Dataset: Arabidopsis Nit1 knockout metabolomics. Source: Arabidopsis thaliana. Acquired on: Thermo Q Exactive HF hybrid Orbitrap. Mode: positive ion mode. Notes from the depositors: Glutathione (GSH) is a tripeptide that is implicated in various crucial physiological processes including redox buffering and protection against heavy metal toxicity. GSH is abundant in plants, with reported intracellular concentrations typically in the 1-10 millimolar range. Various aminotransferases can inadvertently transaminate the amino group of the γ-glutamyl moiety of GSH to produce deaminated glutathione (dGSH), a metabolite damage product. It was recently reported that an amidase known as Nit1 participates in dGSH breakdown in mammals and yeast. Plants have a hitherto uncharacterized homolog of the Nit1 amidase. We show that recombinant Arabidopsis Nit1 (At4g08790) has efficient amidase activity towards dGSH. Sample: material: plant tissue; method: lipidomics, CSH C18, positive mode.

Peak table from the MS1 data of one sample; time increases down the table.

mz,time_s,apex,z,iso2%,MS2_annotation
149.0236,466,3.0e7,-,-,C8H5O3+
149.0236,470,3.4e7,1,1,C8H5O3+
861.6591,471,1.1e7,1,19,
857.7072,471,1.4e7,-,-,
668.6563,471,7.8e6,1,12,
856.7041,472,2.3e7,-,-,
149.0235,474,3.2e7,-,-,C8H5O3+
906.2614,475,3.5e8,1,79,
149.0236,478,3.0e7,-,-,C8H5O3+
301.1414,479,7.3e6,1,2,
536.5775,482,7.5e6,1,7,
149.0236,483,3.3e7,-,-,C8H5O3+
130.1592,483,2.2e7,-,-,C8H20N+
642.6044,484,1.1e8,1,10,DG 36:0; C39H76O5 [M+NH4]+
607.5669,484,7.2e7,1,9,C39H75O4+
647.5595,484,4.0e7,1,10,
814.6724,484,2.6e7,1,18,
341.3055,484,9.7e6,1,3,
818.6883,484,6.2e6,1,19,C50H92NO7+
149.0236,488,3.3e7,-,-,C8H5O3+
301.1415,489,6.6e6,1,2,
149.0236,491,3.3e7,-,-,C8H5O3+
694.6722,492,6.0e6,1,12,
688.6405,494,1.2e7,1,16,C48H82NO+
149.0236,495,3.5e7,-,-,C8H5O3+
832.7039,496,4.5e7,1,18,C51H94NO7+
397.3834,496,1.9e7,1,6,
856.6800,496,7.3e6,1,13,PE 44:2; C49H94NO8P [M+H]+
695.6138,497,6.5e6,1,16,
537.4452,498,6.2e7,1,8,
536.4383,498,3.8e7,-,-,
837.6591,498,8.4e6,1,17,
581.4360,498,8.3e6,1,11,C41H57O2+
698.6613,500,5.4e7,1,13,
341.3208,500,8.5e6,1,-,C25H41+
477.4461,500,8.3e6,1,-,C35H57+
217.1954,500,6.7e6,1,-,C16H25+
149.1327,500,5.6e6,1,-,
716.6721,500,1.5e9,1,15,
681.6345,500,1.3e8,1,15,
179.1646,500,1.5e7,2,-,
179.1697,500,1.0e7,2,-,
179.4152,500,8.6e6,-,-,
409.3834,500,7.9e6,1,-,C30H49+
381.3520,500,7.0e6,1,-,C28H45+
327.3050,500,6.6e6,-,-,C24H39+
191.1796,500,6.0e6,1,-,
850.6183,501,1.2e7,1,-,
721.6262,502,1.0e8,1,15,
676.6043,502,5.7e6,1,16,C46H78NO2+
980.2803,505,3.4e8,1,89,
149.0236,507,2.9e7,-,-,C8H5O3+
714.6560,507,1.3e7,1,-,
941.6526,507,5.9e6,1,26,
864.6338,509,1.3e8,1,23,
886.6153,509,1.7e7,1,22,
890.7247,512,1.8e7,1,21,
812.6565,512,1.3e7,1,19,
895.6799,512,6.0e6,1,22,
149.0236,512,4.1e7,1,-,C8H5O3+
718.6874,513,8.2e6,1,16,C50H88NO+
149.0236,517,3.4e7,-,-,C8H5O3+
301.1414,517,6.5e6,1,-,
716.6718,520,1.2e7,1,-,
768.6667,522,1.1e8,1,17,
149.0236,522,3.8e7,1,1,C8H5O3+
773.6214,522,1.7e7,1,16,
751.6395,522,1.6e7,1,15,C53H83O2+
654.6560,525,3.5e7,1,12,C45H84NO+
659.6112,525,2.2e7,1,11,
619.6186,525,9.9e6,1,12,C45H79+
149.0236,528,3.7e7,-,-,C8H5O3+
1054.2997,531,5.1e8,1,99,
263.8198,531,5.7e6,-,-,
149.0236,534,3.3e7,-,-,C8H5O3+
892.7406,535,3.4e7,1,21,TG 54:8; C57H94O6 [M+NH4]+
897.6958,535,1.2e7,1,20,C57H94O6 [M+Na]+
149.0236,536,3.7e7,-,-,C8H5O3+
301.1414,539,9.5e6,1,-,
149.0236,545,3.8e7,1,-,C8H5O3+
784.7348,548,9.8e8,1,19,
789.6887,548,8.7e7,1,19,
749.6969,548,8.4e7,1,17,
766.7238,548,3.0e7,1,16,
196.1800,548,1.0e7,2,-,
196.1858,548,6.4e6,2,-,
196.4307,548,6.1e6,-,-,
149.0236,553,3.4e7,-,-,C8H5O3+
301.1414,554,7.8e6,1,-,
782.7185,554,7.4e6,1,-,
1128.3183,555,3.0e8,1,110,
125.5881,555,1.2e7,3,-,
125.4772,555,1.1e7,3,-,
125.3660,555,9.9e6,3,-,
125.6991,555,7.8e6,-,-,
766.6510,557,6.6e8,1,18,
771.6054,557,3.4e7,1,17,
749.6242,557,2.3e7,1,16,C53H81O2+
191.6591,557,6.9e6,2,-,
894.7558,558,2.8e7,1,20,
868.7403,558,8.0e6,1,19,TG 52:6; C55H94O6 [M+NH4]+
149.0235,561,3.6e7,1,-,C8H5O3+
149.0236,566,4.4e7,-,-,C8H5O3+
301.1415,566,1.4e7,1,2,
722.7190,572,6.8e7,1,15,C50H92NO+
727.6740,572,1.3e7,1,14,
687.6818,572,1.1e7,1,16,
149.0236,574,3.5e7,-,-,C8H5O3+
149.0236,581,4.5e7,1,-,C8H5O3+
870.7562,581,1.4e7,1,21,TG 52:5; C55H96O6 [M+NH4]+
896.7719,581,1.2e7,1,27,TG 54:6; C57H98O6 [M+NH4]+
301.1415,581,1.0e7,-,-,
875.7115,581,5.7e6,1,16,C55H96O6 [M+Na]+
149.0236,588,4.1e7,-,-,C8H5O3+
852.7972,590,5.9e7,1,22,
695.5751,593,2.0e7,1,13,
690.6199,594,5.9e7,1,14,
395.3678,595,4.3e7,1,5,
409.3834,596,8.3e7,1,5,C30H49+
704.6354,596,5.9e7,1,15,C48H82NO2+
709.5906,596,2.8e7,1,15,
301.1415,601,8.6e6,1,2,
149.0236,604,4.1e7,-,-,C8H5O3+
834.7139,604,1.9e7,1,21,
872.7717,604,8.2e6,1,21,
409.3834,605,3.1e7,1,5,C30H49+
704.6355,605,3.1e7,1,14,C48H82NO2+
709.5908,605,1.4e7,1,14,
678.6197,607,5.3e7,1,14,
383.3677,607,4.2e7,1,5,C28H47+
683.5751,607,9.9e6,1,15,
423.3990,608,1.5e8,1,6,C31H51+
718.6512,608,1.1e8,1,15,C49H84NO2+
149.0236,608,4.8e7,1,-,C8H5O3+
723.6062,608,4.0e7,1,14,
1014.8291,608,8.3e6,1,29,
149.0236,610,3.7e7,-,-,C8H5O3+
301.1414,612,7.1e6,1,1,
790.7814,613,1.4e7,1,20,
692.6357,618,4.5e8,1,14,C47H82NO2+
397.3834,618,3.5e8,1,5,
697.5905,618,6.6e7,1,13,
149.0236,618,3.6e7,-,-,C8H5O3+
840.7605,618,2.7e7,1,20,
545.5090,618,1.5e7,1,9,
395.3679,619,3.1e7,1,-,
1000.8500,619,8.1e6,1,36,
706.6510,622,3.2e7,-,-,C48H84NO2+
409.3834,623,7.2e7,1,-,C30H49+
711.6065,623,2.0e7,1,12,
707.6544,623,1.8e7,-,-,
301.1415,626,9.8e6,1,2,
149.0236,629,5.3e7,1,-,C8H5O3+
706.6511,629,1.6e7,1,13,C48H84NO2+
711.6065,629,7.2e6,1,15,
409.3835,630,2.9e7,1,4,C30H49+
720.6669,631,4.3e7,1,15,C49H86NO2+
680.6355,631,2.7e7,1,14,
423.3991,631,1.0e8,1,6,C31H51+
383.3678,631,3.9e7,1,5,C28H47+
725.6221,631,2.2e7,1,15,C49H82NaO2+
685.5907,631,7.6e6,1,12,
149.0236,635,4.1e7,-,-,C8H5O3+
301.1415,635,8.3e6,1,2,
149.0236,636,4.4e7,-,-,C8H5O3+
842.7764,640,1.4e7,-,-,
545.5091,641,1.1e7,-,-,
843.7798,641,8.6e6,1,-,
699.6061,641,4.0e7,1,14,
397.3834,643,2.2e8,1,5,
694.6512,643,1.7e8,1,13,C47H80O2 [M+NH4]+
149.0236,645,4.4e7,-,-,C8H5O3+
880.7920,645,7.2e6,1,21,
992.8447,645,6.4e6,1,33,
149.0236,648,3.6e7,-,-,C8H5O3+
149.0236,653,4.2e7,-,-,C8H5O3+
149.0236,656,5.0e7,1,-,C8H5O3+
869.8345,657,2.6e7,1,18,
874.7897,657,7.6e6,1,19,
908.8234,658,1.4e7,1,25,
818.7765,663,1.7e7,1,18,
545.5091,663,1.7e7,1,10,
823.7317,663,7.1e6,1,17,
908.8233,666,6.4e6,1,25,
149.0236,668,4.6e7,-,-,C8H5O3+
545.5091,668,1.3e7,1,10,
397.3835,668,1.0e7,1,5,
1020.8760,668,6.5e6,1,28,
948.8549,668,7.5e6,1,26,
910.8391,677,9.1e6,1,26,
367.3365,678,9.8e6,1,3,
149.0236,681,5.2e7,-,-,C8H5O3+
301.1415,681,1.3e7,1,2,
149.0236,687,4.4e7,-,-,C8H5O3+
976.8864,688,5.9e7,1,30,
981.8416,688,8.2e6,-,-,
149.0236,689,4.0e7,-,-,C8H5O3+
982.8448,690,5.8e6,-,-,
149.0236,693,4.5e7,1,-,C8H5O3+
149.0236,694,4.5e7,1,-,C8H5O3+
886.8392,697,8.4e6,1,24,
369.3522,701,1.3e9,1,4,C27H45+
724.6983,701,4.3e8,1,14,CE 22:1; C49H86O2 [M+NH4]+
729.6532,701,2.4e7,1,16,
1076.0161,701,1.5e7,1,35,
243.2111,701,7.2e6,1,-,C18H27+
161.1327,701,7.0e6,1,-,C12H17+
149.0236,703,4.3e7,-,-,C8H5O3+
926.8705,704,7.8e6,1,27,
886.8389,704,6.5e6,1,24,
149.0236,705,4.3e7,-,-,C8H5O3+
983.8571,706,8.8e6,1,32,
681.6348,706,7.1e6,1,14,
978.9022,706,8.0e7,1,28,
914.8705,708,1.2e7,1,25,
149.0236,710,5.0e7,1,-,C8H5O3+
301.1415,711,1.0e7,-,-,
1044.9492,713,3.3e7,1,32,
980.9176,717,1.1e7,1,30,
914.8706,717,6.9e6,1,-,
954.9021,718,7.0e7,1,27,
681.6349,718,7.6e6,1,14,
916.8856,719,2.0e7,1,25,
149.0236,719,6.4e7,1,-,C8H5O3+
1046.9648,721,4.5e7,1,33,
149.0236,724,5.5e7,-,-,C8H5O3+
942.9015,725,1.6e7,1,30,
982.9331,725,1.3e7,1,-,
892.8859,725,1.2e7,1,25,
1165.8272,726,1.1e7,2,-,
1022.9645,727,2.4e7,1,33,
984.9480,728,8.5e6,1,27,
149.0236,729,5.5e7,1,1,C8H5O3+
970.9331,730,1.1e7,1,29,
149.0236,734,5.9e7,-,-,C8H5O3+
998.9646,734,1.2e7,1,33,
1067.0277,738,7.2e6,1,36,
1095.0586,740,1.1e7,1,37,
150.0269,741,5.6e6,-,-,
369.3521,742,5.6e7,1,4,C27H45+
1045.0065,742,1.7e7,1,34,
149.0236,743,6.7e7,-,-,C8H5O3+
149.0236,747,7.4e7,-,-,C8H5O3+
150.0269,750,7.1e6,-,-,
279.1595,753,1.3e8,1,2,
149.0236,753,9.0e7,1,-,C8H5O3+
391.2849,753,2.5e7,1,4,
205.0863,753,2.2e7,-,-,C12H13O3+
366.2645,753,1.1e7,1,-,C21H36NO4+
158.0273,754,1.4e7,-,-,
149.0236,756,7.7e7,-,-,C8H5O3+
149.0236,758,7.1e7,-,-,C8H5O3+
130.1593,761,5.4e7,1,-,C8H20N+
301.1415,761,1.7e7,1,2,
228.1054,761,7.2e6,1,4,C11H18NO2S+
226.9519,762,8.3e6,1,-,
186.0585,763,4.1e7,1,4,
